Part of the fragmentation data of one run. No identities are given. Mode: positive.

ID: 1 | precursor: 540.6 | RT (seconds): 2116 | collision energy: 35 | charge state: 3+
| Mass | abundance |
| ----- | ----- |
| 329.0 | 366 |
| 368.5 | 226 |
| 442.5 | 360 |
| 474.9 | 535 |
| 494.6 | 341 |
| 507.8 | 246 |
| 509.4 | 533 |
| 519.9 | 390 |
| 522.3 | 999 |
| 523.1 | 912 |
END

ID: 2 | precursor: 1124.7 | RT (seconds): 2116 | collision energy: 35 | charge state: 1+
| Mass | abundance |
| ----- | ----- |
| 994.6 | 67 |
| 995.7 | 70 |
| 1037.7 | 33 |
| 1038.7 | 35 |
| 1065.7 | 965 |
| 1066.6 | 999 |
| 1095.6 | 36 |
| 1096.7 | 32 |
| 1105.6 | 227 |
| 1106.6 | 247 |
END

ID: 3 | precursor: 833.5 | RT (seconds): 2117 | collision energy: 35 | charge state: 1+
| Mass | abundance |
| ----- | ----- |
| 281.1 | 184 |
| 573.4 | 558 |
| 702.5 | 325 |
| 751.8 | 277 |
| 759.1 | 230 |
| 801.7 | 311 |
| 809.2 | 642 |
| 810.2 | 999 |
| 815.2 | 282 |
| 816.0 | 325 |
END

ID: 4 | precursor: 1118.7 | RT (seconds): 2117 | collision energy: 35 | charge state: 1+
| Mass | abundance |
| ----- | ----- |
| 372.2 | 271 |
| 472.1 | 259 |
| 711.4 | 149 |
| 794.7 | 999 |
| 909.3 | 451 |
| 938.0 | 140 |
| 956.4 | 331 |
| 961.5 | 305 |
| 1060.6 | 606 |
| 1076.0 | 777 |
END

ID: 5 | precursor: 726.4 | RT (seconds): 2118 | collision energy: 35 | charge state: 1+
| Mass | abundance |
| ----- | ----- |
| 543.0 | 179 |
| 608.5 | 392 |
| 609.4 | 364 |
| 613.2 | 999 |
| 613.9 | 270 |
| 627.4 | 663 |
| 628.5 | 181 |
| 637.6 | 146 |
| 707.3 | 463 |
| 708.9 | 155 |
END

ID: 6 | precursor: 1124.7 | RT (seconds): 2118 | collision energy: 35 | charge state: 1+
| Mass | abundance |
| ----- | ----- |
| 864.5 | 23 |
| 994.6 | 46 |
| 995.7 | 65 |
| 1037.9 | 24 |
| 1038.7 | 33 |
| 1065.7 | 654 |
| 1066.6 | 999 |
| 1096.7 | 41 |
| 1105.6 | 170 |
| 1106.6 | 259 |
END

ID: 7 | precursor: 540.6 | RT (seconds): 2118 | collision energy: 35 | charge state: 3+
| Mass | abundance |
| ----- | ----- |
| 199.2 | 371 |
| 277.2 | 418 |
| 327.3 | 598 |
| 379.4 | 604 |
| 428.3 | 325 |
| 454.8 | 863 |
| 459.6 | 382 |
| 522.2 | 999 |
| 527.5 | 676 |
| 780.5 | 569 |
END

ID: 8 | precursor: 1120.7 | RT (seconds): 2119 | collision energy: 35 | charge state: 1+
| Mass | abundance |
| ----- | ----- |
| 560.5 | 501 |
| 651.6 | 338 |
| 777.9 | 297 |
| 796.3 | 657 |
| 810.8 | 275 |
| 879.2 | 415 |
| 989.9 | 853 |
| 1007.6 | 999 |
| 1010.5 | 279 |
| 1094.0 | 604 |
END

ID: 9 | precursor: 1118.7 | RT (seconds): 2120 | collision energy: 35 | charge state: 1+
| Mass | abundance |
| ----- | ----- |
| 682.4 | 463 |
| 795.4 | 537 |
| 980.1 | 999 |
| 1020.6 | 503 |
END

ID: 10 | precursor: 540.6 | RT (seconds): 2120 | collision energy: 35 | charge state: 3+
| Mass | abundance |
| ----- | ----- |
| 333.4 | 341 |
| 373.2 | 276 |
| 379.5 | 271 |
| 444.1 | 385 |
| 450.6 | 339 |
| 459.7 | 628 |
| 496.3 | 369 |
| 504.3 | 471 |
| 511.4 | 399 |
| 522.5 | 999 |
END

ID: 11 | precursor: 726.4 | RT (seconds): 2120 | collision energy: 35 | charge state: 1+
| Mass | abundance |
| ----- | ----- |
| 584.1 | 225 |
| 595.7 | 295 |
| 608.2 | 590 |
| 609.3 | 693 |
| 613.5 | 591 |
| 627.4 | 999 |
| 628.5 | 624 |
| 679.5 | 263 |
| 707.1 | 607 |
| 708.3 | 436 |
END

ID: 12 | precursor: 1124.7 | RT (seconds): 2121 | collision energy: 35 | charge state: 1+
| Mass | abundance |
| ----- | ----- |
| 994.6 | 70 |
| 995.7 | 65 |
| 1037.7 | 36 |
| 1038.6 | 33 |
| 1065.7 | 859 |
| 1066.7 | 999 |
| 1095.6 | 28 |
| 1096.7 | 33 |
| 1105.7 | 201 |
| 1106.6 | 254 |
END

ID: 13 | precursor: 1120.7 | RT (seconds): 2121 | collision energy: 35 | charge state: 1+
| Mass | abundance |
| ----- | ----- |
| 912.7 | 272 |
| 958.4 | 433 |
| 989.9 | 419 |
| 994.5 | 514 |
| 1008.0 | 343 |
| 1010.3 | 901 |
| 1050.5 | 327 |
| 1062.5 | 255 |
| 1093.7 | 999 |
| 1102.0 | 355 |
END

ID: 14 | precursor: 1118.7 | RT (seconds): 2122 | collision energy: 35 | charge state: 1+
| Mass | abundance |
| ----- | ----- |
| 557.3 | 184 |
| 776.7 | 999 |
| 867.7 | 819 |
| 890.7 | 373 |
| 935.3 | 107 |
| 938.2 | 584 |
| 955.5 | 651 |
| 956.4 | 147 |
| 1100.7 | 106 |
| 1101.6 | 340 |
END

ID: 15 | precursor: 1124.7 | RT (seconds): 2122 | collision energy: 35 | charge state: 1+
| Mass | abundance |
| ----- | ----- |
| 864.6 | 21 |
| 994.6 | 56 |
| 995.7 | 73 |
| 1038.6 | 39 |
| 1065.7 | 844 |
| 1066.6 | 999 |
| 1095.7 | 28 |
| 1096.7 | 35 |
| 1105.7 | 180 |
| 1106.7 | 274 |
END

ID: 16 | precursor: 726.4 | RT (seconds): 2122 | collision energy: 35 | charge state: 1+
| Mass | abundance |
| ----- | ----- |
| 485.3 | 158 |
| 545.3 | 171 |
| 563.3 | 190 |
| 564.3 | 230 |
| 609.5 | 257 |
| 613.4 | 598 |
| 614.5 | 184 |
| 627.4 | 999 |
| 685.6 | 168 |
| 707.3 | 168 |
END

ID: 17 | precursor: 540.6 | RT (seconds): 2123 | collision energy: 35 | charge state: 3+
| Mass | abundance |
| ----- | ----- |
| 327.2 | 80 |
| 461.9 | 103 |
| 491.2 | 143 |
| 497.6 | 91 |
| 523.1 | 50 |
| 525.7 | 203 |
| 680.2 | 180 |
| 736.3 | 999 |
| 736.9 | 742 |
| 1221.8 | 48 |
END

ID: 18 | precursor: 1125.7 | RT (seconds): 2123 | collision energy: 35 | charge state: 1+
| Mass | abundance |
| ----- | ----- |
| 995.6 | 58 |
| 996.7 | 50 |
| 1038.7 | 36 |
| 1039.7 | 32 |
| 1066.6 | 999 |
| 1067.6 | 899 |
| 1096.7 | 30 |
| 1097.7 | 37 |
| 1106.6 | 199 |
| 1107.7 | 251 |
END

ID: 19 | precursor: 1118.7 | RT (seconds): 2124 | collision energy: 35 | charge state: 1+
| Mass | abundance |
| ----- | ----- |
| 328.4 | 350 |
| 565.1 | 647 |
| 665.4 | 922 |
| 854.8 | 501 |
| 891.1 | 999 |
| 962.2 | 448 |
| 1043.6 | 435 |
| 1091.8 | 903 |
| 1099.8 | 869 |
| 1101.0 | 465 |
END

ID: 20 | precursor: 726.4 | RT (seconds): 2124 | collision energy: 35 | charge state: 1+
| Mass | abundance |
| ----- | ----- |
| 445.1 | 227 |
| 469.2 | 225 |
| 563.4 | 493 |
| 608.2 | 371 |
| 609.3 | 999 |
| 613.4 | 871 |
| 627.3 | 835 |
| 628.5 | 332 |
| 685.4 | 212 |
| 694.8 | 292 |
END

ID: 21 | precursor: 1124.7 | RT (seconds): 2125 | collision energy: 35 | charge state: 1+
| Mass | abundance |
| ----- | ----- |
| 994.5 | 65 |
| 995.6 | 80 |
| 1037.7 | 24 |
| 1038.7 | 33 |
| 1065.6 | 761 |
| 1066.6 | 999 |
| 1095.6 | 31 |
| 1096.7 | 32 |
| 1105.8 | 218 |
| 1106.8 | 220 |
END

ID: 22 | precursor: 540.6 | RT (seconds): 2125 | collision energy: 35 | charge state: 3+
| Mass | abundance |
| ----- | ----- |
| 207.3 | 209 |
| 327.3 | 129 |
| 395.2 | 216 |
| 396.7 | 170 |
| 448.3 | 186 |
| 511.9 | 290 |
| 522.3 | 541 |
| 523.5 | 999 |
| 680.1 | 682 |
| 736.4 | 704 |
END

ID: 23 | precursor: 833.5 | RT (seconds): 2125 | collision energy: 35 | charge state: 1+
| Mass | abundance |
| ----- | ----- |
| 521.2 | 277 |
| 573.5 | 312 |
| 607.0 | 304 |
| 694.9 | 273 |
| 758.8 | 355 |
| 784.3 | 272 |
| 792.8 | 436 |
| 809.4 | 448 |
| 810.2 | 999 |
| 815.3 | 784 |
END

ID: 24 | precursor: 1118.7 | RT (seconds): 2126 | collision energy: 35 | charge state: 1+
| Mass | abundance |
| ----- | ----- |
| 486.6 | 684 |
| 519.9 | 169 |
| 525.4 | 644 |
| 836.8 | 322 |
| 858.4 | 740 |
| 938.0 | 999 |
| 955.7 | 408 |
| 956.5 | 997 |
| 971.4 | 774 |
| 1006.3 | 373 |
END

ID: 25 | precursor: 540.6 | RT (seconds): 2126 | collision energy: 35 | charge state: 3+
| Mass | abundance |
| ----- | ----- |
| 295.3 | 808 |
| 327.2 | 999 |
| 362.2 | 919 |
| 393.0 | 329 |
| 407.2 | 340 |
| 462.3 | 264 |
| 467.3 | 455 |
| 522.2 | 638 |
| 523.2 | 669 |
| 626.3 | 257 |
END

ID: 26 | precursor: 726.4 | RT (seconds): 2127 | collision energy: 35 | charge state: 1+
| Mass | abundance |
| ----- | ----- |
| 515.4 | 285 |
| 609.3 | 679 |
| 613.5 | 999 |
| 614.4 | 341 |
| 627.3 | 505 |
| 628.8 | 348 |
| 685.4 | 450 |
| 689.3 | 619 |
| 706.8 | 272 |
| 716.9 | 335 |
END

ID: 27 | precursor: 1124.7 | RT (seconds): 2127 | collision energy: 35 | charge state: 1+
| Mass | abundance |
| ----- | ----- |
| 994.6 | 65 |
| 995.6 | 80 |
| 1037.6 | 24 |
| 1038.6 | 39 |
| 1065.6 | 750 |
| 1066.6 | 999 |
| 1095.7 | 31 |
| 1096.7 | 35 |
| 1105.7 | 181 |
| 1106.6 | 263 |
END

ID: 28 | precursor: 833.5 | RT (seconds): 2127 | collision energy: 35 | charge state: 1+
| Mass | abundance |
| ----- | ----- |
| 702.9 | 360 |
| 718.0 | 402 |
| 759.3 | 476 |
| 801.2 | 875 |
| 802.2 | 378 |
| 808.9 | 383 |
| 809.8 | 816 |
| 810.5 | 999 |
| 815.0 | 307 |
| 818.9 | 237 |
END

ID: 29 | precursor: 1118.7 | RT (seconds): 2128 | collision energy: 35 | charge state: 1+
| Mass | abundance |
| ----- | ----- |
| 394.0 | 508 |
| 795.1 | 999 |
| 807.7 | 863 |
| 820.9 | 808 |
| 907.2 | 863 |
| 943.9 | 490 |
| 956.6 | 862 |
| 1005.7 | 260 |
| 1029.8 | 178 |
END

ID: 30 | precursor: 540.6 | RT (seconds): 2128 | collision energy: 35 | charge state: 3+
| Mass | abundance |
| ----- | ----- |
| 261.4 | 655 |
| 313.2 | 342 |
| 314.5 | 470 |
| 323.1 | 597 |
| 327.4 | 434 |
| 329.2 | 431 |
| 373.4 | 609 |
| 512.4 | 999 |
| 522.3 | 673 |
| 523.3 | 953 |
END

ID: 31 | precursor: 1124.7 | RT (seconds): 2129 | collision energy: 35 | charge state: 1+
| Mass | abundance |
| ----- | ----- |
| 994.5 | 68 |
| 995.6 | 64 |
| 1037.6 | 27 |
| 1038.7 | 35 |
| 1065.6 | 908 |
| 1066.6 | 999 |
| 1095.7 | 42 |
| 1096.7 | 34 |
| 1105.7 | 208 |
| 1106.7 | 240 |
END

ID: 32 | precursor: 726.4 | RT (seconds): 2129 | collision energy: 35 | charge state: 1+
| Mass | abundance |
| ----- | ----- |
| 535.9 | 331 |
| 563.2 | 219 |
| 608.3 | 749 |
| 609.3 | 479 |
| 613.4 | 999 |
| 627.3 | 914 |
| 644.6 | 271 |
| 685.5 | 212 |
| 703.1 | 310 |
| 707.5 | 607 |
END

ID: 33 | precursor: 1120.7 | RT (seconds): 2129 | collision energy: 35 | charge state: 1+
| Mass | abundance |
| ----- | ----- |
| 608.3 | 210 |
| 722.6 | 267 |
| 738.3 | 199 |
| 778.1 | 355 |
| 796.4 | 233 |
| 819.6 | 255 |
| 958.3 | 497 |
| 1007.8 | 386 |
| 1062.8 | 169 |
| 1093.7 | 999 |
END

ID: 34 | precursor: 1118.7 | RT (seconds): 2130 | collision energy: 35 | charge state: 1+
| Mass | abundance |
| ----- | ----- |
| 623.1 | 270 |
| 715.1 | 433 |
| 749.6 | 995 |
| 800.4 | 317 |
| 955.9 | 999 |
| 971.7 | 246 |
| 1082.6 | 621 |
| 1091.9 | 489 |
| 1100.6 | 468 |
| 1107.6 | 908 |
END

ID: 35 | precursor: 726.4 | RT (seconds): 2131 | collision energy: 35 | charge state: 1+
| Mass | abundance |
| ----- | ----- |
| 608.4 | 243 |
| 609.3 | 605 |
| 613.5 | 999 |
| 627.5 | 514 |
| 658.1 | 239 |
| 679.4 | 171 |
| 685.4 | 320 |
| 695.4 | 178 |
| 707.5 | 264 |
| 708.7 | 232 |
END

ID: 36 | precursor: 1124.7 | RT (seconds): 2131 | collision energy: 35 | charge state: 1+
| Mass | abundance |
| ----- | ----- |
| 898.5 | 27 |
| 994.6 | 56 |
| 995.7 | 61 |
| 1037.7 | 37 |
| 1038.7 | 34 |
| 1065.7 | 823 |
| 1066.7 | 999 |
| 1096.6 | 27 |
| 1105.6 | 190 |
| 1106.6 | 243 |
END

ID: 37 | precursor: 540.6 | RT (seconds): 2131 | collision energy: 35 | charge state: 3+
| Mass | abundance |
| ----- | ----- |
| 355.0 | 65 |
| 445.4 | 70 |
| 485.6 | 146 |
| 491.5 | 217 |
| 522.3 | 94 |
| 523.3 | 159 |
| 525.7 | 191 |
| 680.3 | 119 |
| 736.1 | 284 |
| 736.8 | 999 |
END

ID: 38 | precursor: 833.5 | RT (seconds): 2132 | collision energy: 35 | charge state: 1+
| Mass | abundance |
| ----- | ----- |
| 526.4 | 138 |
| 555.0 | 145 |
| 629.5 | 241 |
| 675.5 | 110 |
| 695.5 | 327 |
| 717.6 | 184 |
| 760.1 | 203 |
| 808.5 | 118 |
| 809.5 | 999 |
| 815.1 | 274 |
END

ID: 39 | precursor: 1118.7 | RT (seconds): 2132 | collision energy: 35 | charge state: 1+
| Mass | abundance |
| ----- | ----- |
| 671.6 | 447 |
| 956.3 | 782 |
| 989.6 | 855 |
| 996.7 | 307 |
| 1083.4 | 564 |
| 1100.2 | 610 |
| 1101.7 | 999 |
END

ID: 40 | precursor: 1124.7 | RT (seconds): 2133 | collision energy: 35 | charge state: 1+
| Mass | abundance |
| ----- | ----- |
| 864.5 | 18 |
| 994.6 | 39 |
| 995.6 | 74 |
| 1037.7 | 30 |
| 1038.7 | 39 |
| 1065.6 | 610 |
| 1066.6 | 999 |
| 1096.7 | 28 |
| 1105.6 | 146 |
| 1106.6 | 256 |
END

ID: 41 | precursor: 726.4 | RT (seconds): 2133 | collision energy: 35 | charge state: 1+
| Mass | abundance |
| ----- | ----- |
| 215.1 | 184 |
| 333.3 | 209 |
| 585.6 | 186 |
| 608.4 | 999 |
| 609.4 | 476 |
| 613.4 | 648 |
| 614.5 | 228 |
| 627.4 | 794 |
| 679.2 | 215 |
| 707.2 | 185 |
END

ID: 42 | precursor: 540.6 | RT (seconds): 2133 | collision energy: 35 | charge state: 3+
| Mass | abundance |
| ----- | ----- |
| 229.2 | 606 |
| 327.5 | 623 |
| 365.1 | 504 |
| 408.5 | 520 |
| 427.2 | 580 |
| 449.3 | 999 |
| 476.1 | 559 |
| 505.6 | 661 |
| 523.6 | 841 |
| 529.2 | 589 |
END

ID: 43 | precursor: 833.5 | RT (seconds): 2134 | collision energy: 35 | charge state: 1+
| Mass | abundance |
| ----- | ----- |
| 461.3 | 276 |
| 573.6 | 634 |
| 671.8 | 281 |
| 702.3 | 237 |
| 758.9 | 707 |
| 808.8 | 564 |
| 809.6 | 999 |
| 811.8 | 322 |
| 814.5 | 292 |
| 815.3 | 266 |
END

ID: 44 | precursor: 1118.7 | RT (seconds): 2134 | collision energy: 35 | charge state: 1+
| Mass | abundance |
| ----- | ----- |
| 485.5 | 343 |
| 613.5 | 181 |
| 671.4 | 361 |
| 680.1 | 274 |
| 891.5 | 999 |
| 956.4 | 505 |
| 1059.7 | 380 |
| 1067.4 | 489 |
| 1100.7 | 555 |
| 1103.2 | 133 |
END

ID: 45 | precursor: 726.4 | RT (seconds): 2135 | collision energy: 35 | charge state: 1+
| Mass | abundance |
| ----- | ----- |
| 333.4 | 174 |
| 485.7 | 153 |
| 608.1 | 628 |
| 609.3 | 536 |
| 613.4 | 758 |
| 627.5 | 999 |
| 628.2 | 180 |
| 681.1 | 176 |
| 685.4 | 259 |
| 708.3 | 278 |
END

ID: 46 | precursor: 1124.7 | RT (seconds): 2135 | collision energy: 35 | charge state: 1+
| Mass | abundance |
| ----- | ----- |
| 994.6 | 68 |
| 995.6 | 68 |
| 1037.6 | 37 |
| 1038.7 | 27 |
| 1065.7 | 999 |
| 1066.6 | 961 |
| 1095.7 | 35 |
| 1096.7 | 31 |
| 1105.7 | 222 |
| 1106.6 | 233 |
END

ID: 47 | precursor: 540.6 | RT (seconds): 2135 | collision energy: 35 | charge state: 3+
| Mass | abundance |
| ----- | ----- |
| 223.4 | 778 |
| 229.1 | 364 |
| 381.2 | 323 |
| 387.2 | 393 |
| 453.4 | 403 |
| 512.4 | 368 |
| 513.5 | 497 |
| 522.8 | 999 |
| 523.4 | 537 |
| 784.6 | 357 |
END

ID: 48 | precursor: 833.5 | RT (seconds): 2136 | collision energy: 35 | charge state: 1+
| Mass | abundance |
| ----- | ----- |
| 555.0 | 186 |
| 702.8 | 290 |
| 721.3 | 244 |
| 758.9 | 658 |
| 759.9 | 233 |
| 802.0 | 262 |
| 809.2 | 999 |
| 810.1 | 788 |
| 810.8 | 416 |
| 815.3 | 229 |
END

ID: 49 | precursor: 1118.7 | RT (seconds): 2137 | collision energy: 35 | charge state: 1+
| Mass | abundance |
| ----- | ----- |
| 654.6 | 134 |
| 664.4 | 505 |
| 667.5 | 479 |
| 782.4 | 181 |
| 901.1 | 877 |
| 956.4 | 999 |
| 1020.6 | 958 |
| 1100.5 | 925 |
END

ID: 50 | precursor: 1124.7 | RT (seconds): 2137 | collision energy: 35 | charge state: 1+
| Mass | abundance |
| ----- | ----- |
| 994.6 | 70 |
| 995.7 | 72 |
| 1037.7 | 26 |
| 1038.7 | 42 |
| 1065.8 | 882 |
| 1066.7 | 999 |
| 1095.6 | 30 |
| 1096.6 | 38 |
| 1105.7 | 163 |
| 1106.7 | 272 |
END

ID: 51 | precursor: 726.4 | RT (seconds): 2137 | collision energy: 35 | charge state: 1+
| Mass | abundance |
| ----- | ----- |
| 347.4 | 199 |
| 464.1 | 171 |
| 604.8 | 198 |
| 608.4 | 478 |
| 609.4 | 999 |
| 613.4 | 879 |
| 627.7 | 418 |
| 685.5 | 581 |
| 688.8 | 206 |
| 708.2 | 296 |
END

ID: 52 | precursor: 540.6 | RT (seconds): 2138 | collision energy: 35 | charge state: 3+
| Mass | abundance |
| ----- | ----- |
| 241.2 | 189 |
| 319.3 | 291 |
| 327.2 | 338 |
| 483.4 | 482 |
| 502.5 | 243 |
| 504.7 | 291 |
| 509.9 | 185 |
| 522.7 | 779 |
| 569.9 | 365 |
| 736.6 | 999 |
END

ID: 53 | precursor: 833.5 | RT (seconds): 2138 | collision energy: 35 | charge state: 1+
| Mass | abundance |
| ----- | ----- |
| 573.3 | 572 |
| 670.4 | 299 |
| 702.8 | 633 |
| 759.5 | 648 |
| 787.3 | 337 |
| 809.1 | 687 |
| 809.7 | 999 |
| 810.8 | 503 |
| 811.6 | 545 |
| 815.2 | 941 |
END

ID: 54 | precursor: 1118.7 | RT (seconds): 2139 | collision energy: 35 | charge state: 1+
| Mass | abundance |
| ----- | ----- |
| 637.4 | 484 |
| 647.5 | 200 |
| 650.4 | 228 |
| 793.5 | 222 |
| 801.9 | 127 |
| 844.9 | 127 |
| 938.0 | 163 |
| 956.2 | 999 |
| 1100.4 | 302 |
END

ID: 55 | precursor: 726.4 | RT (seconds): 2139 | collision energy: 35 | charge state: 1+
| Mass | abundance |
| ----- | ----- |
| 470.2 | 232 |
| 483.5 | 286 |
| 608.4 | 303 |
| 609.3 | 289 |
| 613.5 | 999 |
| 614.4 | 243 |
| 627.3 | 624 |
| 652.0 | 206 |
| 685.5 | 501 |
| 708.3 | 263 |
END

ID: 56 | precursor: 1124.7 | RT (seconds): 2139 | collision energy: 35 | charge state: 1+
| Mass | abundance |
| ----- | ----- |
| 994.6 | 75 |
| 995.6 | 62 |
| 1037.7 | 29 |
| 1038.7 | 44 |
| 1065.6 | 985 |
| 1066.6 | 999 |
| 1095.7 | 31 |
| 1096.6 | 35 |
| 1105.6 | 212 |
| 1106.6 | 263 |
END

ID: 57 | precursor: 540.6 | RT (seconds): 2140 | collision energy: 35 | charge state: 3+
| Mass | abundance |
| ----- | ----- |
| 251.2 | 113 |
| 327.2 | 218 |
| 366.5 | 248 |
| 409.6 | 134 |
| 522.0 | 118 |
| 523.1 | 450 |
| 525.5 | 456 |
| 529.6 | 190 |
| 533.6 | 539 |
| 736.2 | 999 |
END

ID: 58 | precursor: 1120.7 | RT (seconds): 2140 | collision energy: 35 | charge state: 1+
| Mass | abundance |
| ----- | ----- |
| 811.1 | 270 |
| 863.5 | 431 |
| 879.4 | 379 |
| 948.5 | 348 |
| 964.6 | 562 |
| 989.9 | 331 |
| 994.6 | 350 |
| 1007.3 | 448 |
| 1010.7 | 185 |
| 1093.6 | 999 |
END

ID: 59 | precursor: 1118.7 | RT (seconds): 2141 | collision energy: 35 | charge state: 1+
| Mass | abundance |
| ----- | ----- |
| 588.2 | 450 |
| 731.4 | 322 |
| 746.3 | 695 |
| 850.8 | 433 |
| 905.2 | 999 |
| 938.7 | 536 |
| 955.1 | 441 |
| 955.9 | 476 |
| 1090.9 | 716 |
| 1100.2 | 512 |
END

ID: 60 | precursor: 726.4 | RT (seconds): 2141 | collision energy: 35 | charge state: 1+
| Mass | abundance |
| ----- | ----- |
| 563.5 | 434 |
| 608.6 | 523 |
| 613.3 | 999 |
| 613.9 | 440 |
| 622.2 | 364 |
| 627.4 | 730 |
| 628.6 | 354 |
| 659.4 | 418 |
| 685.4 | 312 |
| 708.3 | 591 |
END

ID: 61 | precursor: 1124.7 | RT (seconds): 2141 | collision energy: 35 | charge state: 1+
| Mass | abundance |
| ----- | ----- |
| 994.6 | 71 |
| 995.7 | 58 |
| 1037.6 | 47 |
| 1038.7 | 38 |
| 1065.7 | 999 |
| 1066.6 | 966 |
| 1095.6 | 26 |
| 1096.6 | 42 |
| 1105.7 | 226 |
| 1106.7 | 237 |
END

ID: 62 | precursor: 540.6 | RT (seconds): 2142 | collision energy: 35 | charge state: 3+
| Mass | abundance |
| ----- | ----- |
| 284.2 | 274 |
| 407.3 | 385 |
| 462.1 | 354 |
| 466.5 | 448 |
| 482.3 | 358 |
| 504.1 | 318 |
| 522.2 | 954 |
| 523.3 | 682 |
| 736.2 | 999 |
| 1010.5 | 369 |
END

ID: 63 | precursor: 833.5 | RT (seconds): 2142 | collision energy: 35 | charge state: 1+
| Mass | abundance |
| ----- | ----- |
| 430.4 | 198 |
| 573.3 | 861 |
| 653.5 | 185 |
| 681.3 | 236 |
| 744.4 | 241 |
| 759.1 | 239 |
| 802.2 | 267 |
| 809.3 | 734 |
| 810.4 | 999 |
| 815.1 | 347 |
END

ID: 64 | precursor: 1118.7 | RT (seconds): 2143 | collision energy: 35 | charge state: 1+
| Mass | abundance |
| ----- | ----- |
| 464.8 | 230 |
| 521.5 | 162 |
| 552.4 | 116 |
| 568.1 | 100 |
| 667.1 | 248 |
| 775.4 | 374 |
| 795.3 | 373 |
| 941.4 | 148 |
| 946.6 | 345 |
| 1100.1 | 999 |
END

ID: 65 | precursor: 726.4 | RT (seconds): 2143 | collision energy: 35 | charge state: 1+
| Mass | abundance |
| ----- | ----- |
| 608.5 | 493 |
| 609.4 | 999 |
| 613.4 | 745 |
| 627.3 | 701 |
| 662.0 | 262 |
| 666.7 | 157 |
| 681.6 | 306 |
| 682.7 | 225 |
| 703.2 | 246 |
| 709.8 | 201 |
END

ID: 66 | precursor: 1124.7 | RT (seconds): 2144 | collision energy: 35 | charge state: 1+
| Mass | abundance |
| ----- | ----- |
| 994.6 | 75 |
| 995.7 | 66 |
| 1037.7 | 35 |
| 1038.7 | 43 |
| 1065.7 | 973 |
| 1066.6 | 999 |
| 1095.6 | 30 |
| 1096.6 | 32 |
| 1105.7 | 234 |
| 1106.7 | 254 |
END

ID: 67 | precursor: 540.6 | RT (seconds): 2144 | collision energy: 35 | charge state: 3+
| Mass | abundance |
| ----- | ----- |
| 333.2 | 308 |
| 341.5 | 355 |
| 378.2 | 300 |
| 468.3 | 271 |
| 497.0 | 228 |
| 504.9 | 375 |
| 512.5 | 347 |
| 522.5 | 999 |
| 523.6 | 438 |
| 736.3 | 706 |
END

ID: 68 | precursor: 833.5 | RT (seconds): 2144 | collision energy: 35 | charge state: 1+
| Mass | abundance |
| ----- | ----- |
| 573.5 | 485 |
| 759.5 | 199 |
| 787.0 | 258 |
| 800.8 | 229 |
| 801.8 | 279 |
| 802.6 | 210 |
| 809.3 | 999 |
| 810.0 | 943 |
| 810.6 | 390 |
| 814.8 | 211 |
END

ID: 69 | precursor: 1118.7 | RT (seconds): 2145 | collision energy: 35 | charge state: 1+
| Mass | abundance |
| ----- | ----- |
| 404.4 | 535 |
| 485.3 | 514 |
| 503.3 | 165 |
| 560.4 | 368 |
| 617.3 | 215 |
| 729.9 | 206 |
| 775.4 | 215 |
| 794.4 | 334 |
| 956.3 | 999 |
| 1046.2 | 308 |
END

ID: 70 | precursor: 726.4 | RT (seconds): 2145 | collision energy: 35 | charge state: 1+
| Mass | abundance |
| ----- | ----- |
| 384.4 | 186 |
| 563.3 | 167 |
| 608.3 | 603 |
| 609.4 | 581 |
| 613.5 | 999 |
| 614.6 | 203 |
| 627.7 | 223 |
| 651.8 | 229 |
| 665.3 | 532 |
| 703.4 | 234 |
END

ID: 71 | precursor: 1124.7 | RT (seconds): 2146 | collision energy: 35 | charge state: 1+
| Mass | abundance |
| ----- | ----- |
| 994.6 | 69 |
| 995.6 | 67 |
| 1037.7 | 32 |
| 1038.7 | 45 |
| 1065.7 | 915 |
| 1066.6 | 999 |
| 1095.6 | 35 |
| 1096.7 | 46 |
| 1105.7 | 208 |
| 1106.6 | 237 |
END

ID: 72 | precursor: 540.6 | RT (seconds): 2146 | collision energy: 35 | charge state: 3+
| Mass | abundance |
| ----- | ----- |
| 283.4 | 699 |
| 351.0 | 505 |
| 392.1 | 999 |
| 409.4 | 432 |
| 427.5 | 469 |
| 452.4 | 496 |
| 510.0 | 400 |
| 522.6 | 320 |
| 736.3 | 667 |
| 801.6 | 496 |
END

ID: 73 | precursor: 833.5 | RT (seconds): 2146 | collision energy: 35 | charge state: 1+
| Mass | abundance |
| ----- | ----- |
| 429.3 | 339 |
| 573.4 | 220 |
| 702.5 | 119 |
| 751.5 | 149 |
| 756.9 | 202 |
| 759.1 | 308 |
| 801.8 | 314 |
| 808.6 | 139 |
| 810.1 | 999 |
| 814.1 | 170 |
END

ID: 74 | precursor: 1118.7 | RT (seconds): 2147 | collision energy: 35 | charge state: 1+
| Mass | abundance |
| ----- | ----- |
| 378.2 | 819 |
| 502.4 | 603 |
| 682.5 | 463 |
| 962.5 | 726 |
| 1100.6 | 999 |
END

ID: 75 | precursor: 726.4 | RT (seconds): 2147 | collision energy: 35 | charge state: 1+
| Mass | abundance |
| ----- | ----- |
| 508.6 | 228 |
| 527.6 | 173 |
| 565.0 | 539 |
| 608.2 | 564 |
| 609.2 | 613 |
| 613.3 | 999 |
| 626.9 | 437 |
| 627.7 | 315 |
| 685.3 | 245 |
| 707.3 | 371 |
END

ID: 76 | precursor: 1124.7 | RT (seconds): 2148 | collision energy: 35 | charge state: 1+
| Mass | abundance |
| ----- | ----- |
| 863.5 | 31 |
| 994.6 | 69 |
| 995.6 | 56 |
| 1037.6 | 36 |
| 1038.6 | 33 |
| 1065.6 | 999 |
| 1066.6 | 803 |
| 1095.6 | 35 |
| 1105.6 | 223 |
| 1106.6 | 222 |
END

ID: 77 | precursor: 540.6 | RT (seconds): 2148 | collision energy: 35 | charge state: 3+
| Mass | abundance |
| ----- | ----- |
| 200.2 | 252 |
| 405.4 | 812 |
| 439.2 | 234 |
| 475.1 | 256 |
| 503.2 | 639 |
| 522.4 | 591 |
| 523.2 | 999 |
| 559.1 | 642 |
| 736.4 | 294 |
| 760.0 | 244 |
END

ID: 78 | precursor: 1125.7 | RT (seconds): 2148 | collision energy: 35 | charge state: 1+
| Mass | abundance |
| ----- | ----- |
| 995.6 | 64 |
| 996.5 | 41 |
| 1038.7 | 30 |
| 1039.7 | 21 |
| 1066.6 | 999 |
| 1067.6 | 665 |
| 1096.7 | 41 |
| 1097.8 | 27 |
| 1106.7 | 225 |
| 1107.7 | 173 |
END

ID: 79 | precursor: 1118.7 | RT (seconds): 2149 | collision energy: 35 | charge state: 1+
| Mass | abundance |
| ----- | ----- |
| 680.8 | 631 |
| 759.3 | 639 |
| 776.5 | 697 |
| 798.8 | 999 |
| 938.0 | 489 |
| 957.0 | 732 |
| 1055.8 | 960 |
| 1086.6 | 334 |
| 1100.1 | 881 |
| 1100.8 | 511 |
END

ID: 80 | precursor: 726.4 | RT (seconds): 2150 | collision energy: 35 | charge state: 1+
| Mass | abundance |
| ----- | ----- |
| 425.4 | 128 |
| 569.2 | 120 |
| 608.4 | 639 |
| 609.5 | 208 |
| 613.3 | 999 |
| 614.6 | 122 |
| 627.5 | 652 |
| 628.8 | 145 |
| 685.2 | 253 |
| 707.3 | 128 |
END

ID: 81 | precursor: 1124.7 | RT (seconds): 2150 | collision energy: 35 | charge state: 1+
| Mass | abundance |
| ----- | ----- |
| 994.5 | 71 |
| 995.6 | 61 |
| 1037.6 | 38 |
| 1038.7 | 35 |
| 1065.6 | 910 |
| 1066.7 | 999 |
| 1095.6 | 30 |
| 1096.7 | 35 |
| 1105.7 | 205 |
| 1106.6 | 265 |
END

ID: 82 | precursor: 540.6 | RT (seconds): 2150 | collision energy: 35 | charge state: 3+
| Mass | abundance |
| ----- | ----- |
| 228.3 | 517 |
| 263.3 | 489 |
| 331.5 | 669 |
| 381.0 | 730 |
| 442.9 | 449 |
| 454.4 | 467 |
| 498.2 | 639 |
| 505.8 | 578 |
| 520.8 | 999 |
| 522.3 | 983 |
END

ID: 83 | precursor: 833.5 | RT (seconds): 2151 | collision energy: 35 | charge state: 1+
| Mass | abundance |
| ----- | ----- |
| 317.3 | 994 |
| 573.4 | 861 |
| 653.2 | 471 |
| 681.2 | 999 |
| 695.8 | 506 |
| 751.5 | 516 |
| 758.5 | 735 |
| 791.4 | 464 |
| 809.2 | 543 |
| 815.4 | 945 |
END

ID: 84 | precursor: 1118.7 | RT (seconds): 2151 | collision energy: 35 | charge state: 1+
| Mass | abundance |
| ----- | ----- |
| 536.3 | 435 |
| 667.3 | 309 |
| 768.4 | 754 |
| 818.6 | 586 |
| 861.6 | 679 |
| 956.0 | 999 |
| 956.8 | 452 |
| 980.5 | 351 |
| 989.0 | 740 |
| 1008.6 | 276 |
END

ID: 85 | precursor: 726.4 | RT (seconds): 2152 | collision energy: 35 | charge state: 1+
| Mass | abundance |
| ----- | ----- |
| 608.3 | 274 |
| 608.9 | 337 |
| 609.5 | 556 |
| 610.6 | 535 |
| 613.1 | 550 |
| 613.8 | 274 |
| 627.5 | 999 |
| 651.2 | 318 |
| 707.4 | 302 |
| 708.2 | 333 |
END

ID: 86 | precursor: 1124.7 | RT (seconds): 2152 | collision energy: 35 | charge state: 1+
| Mass | abundance |
| ----- | ----- |
| 994.6 | 79 |
| 995.6 | 81 |
| 1037.7 | 37 |
| 1038.6 | 37 |
| 1065.6 | 953 |
| 1066.7 | 999 |
| 1095.7 | 35 |
| 1096.7 | 33 |
| 1105.6 | 238 |
| 1106.6 | 264 |
END

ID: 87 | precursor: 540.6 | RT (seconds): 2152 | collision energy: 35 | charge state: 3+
| Mass | abundance |
| ----- | ----- |
| 179.1 | 128 |
| 280.4 | 251 |
| 299.0 | 118 |
| 327.3 | 89 |
| 378.2 | 195 |
| 406.4 | 293 |
| 495.2 | 205 |
| 522.3 | 999 |
| 523.6 | 87 |
| 736.3 | 238 |
END

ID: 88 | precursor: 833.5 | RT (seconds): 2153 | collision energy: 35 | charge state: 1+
| Mass | abundance |
| ----- | ----- |
| 317.3 | 182 |
| 572.9 | 178 |
| 573.5 | 285 |
| 745.9 | 253 |
| 761.8 | 404 |
| 801.9 | 211 |
| 808.7 | 188 |
| 809.8 | 999 |
| 810.7 | 659 |
| 815.5 | 759 |
END

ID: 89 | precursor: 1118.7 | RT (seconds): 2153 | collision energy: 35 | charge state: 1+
| Mass | abundance |
| ----- | ----- |
| 486.4 | 999 |
| 576.7 | 533 |
| 649.4 | 397 |
| 1090.5 | 842 |
END

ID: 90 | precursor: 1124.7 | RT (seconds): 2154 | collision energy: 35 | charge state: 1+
| Mass | abundance |
| ----- | ----- |
| 863.5 | 28 |
| 994.6 | 72 |
| 995.6 | 75 |
| 1038.7 | 54 |
| 1065.7 | 892 |
| 1066.7 | 999 |
| 1095.6 | 32 |
| 1096.6 | 36 |
| 1105.7 | 217 |
| 1106.7 | 264 |
END

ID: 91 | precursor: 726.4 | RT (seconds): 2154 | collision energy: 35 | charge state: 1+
| Mass | abundance |
| ----- | ----- |
| 254.2 | 143 |
| 608.4 | 277 |
| 609.4 | 461 |
| 613.5 | 999 |
| 627.5 | 514 |
| 628.4 | 202 |
| 668.4 | 144 |
| 685.5 | 192 |
| 707.5 | 170 |
| 708.4 | 345 |
END

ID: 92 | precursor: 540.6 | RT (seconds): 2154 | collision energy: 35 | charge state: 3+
| Mass | abundance |
| ----- | ----- |
| 404.8 | 161 |
| 437.4 | 163 |
| 480.4 | 337 |
| 491.4 | 294 |
| 522.2 | 229 |
| 522.9 | 517 |
| 525.9 | 193 |
| 680.0 | 452 |
| 736.7 | 999 |
| 767.2 | 333 |
END

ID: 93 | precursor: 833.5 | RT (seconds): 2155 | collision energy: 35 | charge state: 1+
| Mass | abundance |
| ----- | ----- |
| 548.3 | 602 |
| 573.6 | 945 |
| 583.4 | 481 |
| 759.0 | 833 |
| 781.4 | 568 |
| 793.1 | 386 |
| 810.3 | 626 |
| 814.5 | 722 |
| 815.6 | 999 |
| 816.3 | 403 |
END

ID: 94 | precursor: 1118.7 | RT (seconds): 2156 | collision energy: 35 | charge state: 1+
| Mass | abundance |
| ----- | ----- |
| 565.3 | 726 |
| 631.8 | 641 |
| 721.6 | 917 |
| 791.4 | 701 |
| 907.0 | 473 |
| 909.1 | 920 |
| 938.1 | 602 |
| 974.0 | 999 |
END

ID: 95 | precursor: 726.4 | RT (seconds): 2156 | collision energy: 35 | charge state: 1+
| Mass | abundance |
| ----- | ----- |
| 475.7 | 274 |
| 601.6 | 135 |
| 609.5 | 581 |
| 613.3 | 999 |
| 627.5 | 551 |
| 676.4 | 166 |
| 681.6 | 146 |
| 685.2 | 311 |
| 707.4 | 321 |
| 708.5 | 167 |
END

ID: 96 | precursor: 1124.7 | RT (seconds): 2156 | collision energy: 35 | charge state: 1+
| Mass | abundance |
| ----- | ----- |
| 994.7 | 68 |
| 995.7 | 58 |
| 1037.7 | 29 |
| 1038.7 | 32 |
| 1065.7 | 999 |
| 1066.7 | 807 |
| 1095.7 | 33 |
| 1096.8 | 30 |
| 1105.7 | 242 |
| 1106.7 | 200 |
END

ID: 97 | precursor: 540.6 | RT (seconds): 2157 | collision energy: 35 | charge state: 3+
| Mass | abundance |
| ----- | ----- |
| 347.3 | 336 |
| 360.2 | 217 |
| 365.3 | 389 |
| 407.2 | 261 |
| 480.8 | 250 |
| 492.2 | 999 |
| 496.3 | 276 |
| 512.2 | 416 |
| 522.5 | 929 |
| 523.4 | 913 |
END

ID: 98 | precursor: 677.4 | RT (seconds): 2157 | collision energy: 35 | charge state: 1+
| Mass | abundance |
| ----- | ----- |
| 269.1 | 390 |
| 391.3 | 246 |
| 411.3 | 230 |
| 449.2 | 411 |
| 481.5 | 268 |
| 497.5 | 999 |
| 515.3 | 691 |
| 579.8 | 230 |
| 631.4 | 622 |
| 659.4 | 939 |
END

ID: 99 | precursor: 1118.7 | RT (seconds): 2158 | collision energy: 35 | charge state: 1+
| Mass | abundance |
| ----- | ----- |
| 566.4 | 334 |
| 688.4 | 95 |
| 791.2 | 436 |
| 794.4 | 293 |
| 1090.5 | 999 |
| 1100.4 | 559 |
END

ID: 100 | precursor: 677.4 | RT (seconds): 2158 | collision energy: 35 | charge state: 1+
| Mass | abundance |
| ----- | ----- |
| 307.2 | 648 |
| 399.3 | 901 |
| 449.3 | 434 |
| 471.1 | 439 |
| 477.6 | 446 |
| 515.7 | 756 |
| 557.3 | 999 |
| 561.3 | 458 |
| 613.3 | 415 |
| 630.9 | 650 |
END

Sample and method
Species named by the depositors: Brassica oleracea var. capitata
MS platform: LTQ-FT (Thermo Fisher Scientific)
Sample: organism: Brassica oleracea var. capitata; treatment: 0t compost; tissue: leaf; cultivar: YR Seisyun
Data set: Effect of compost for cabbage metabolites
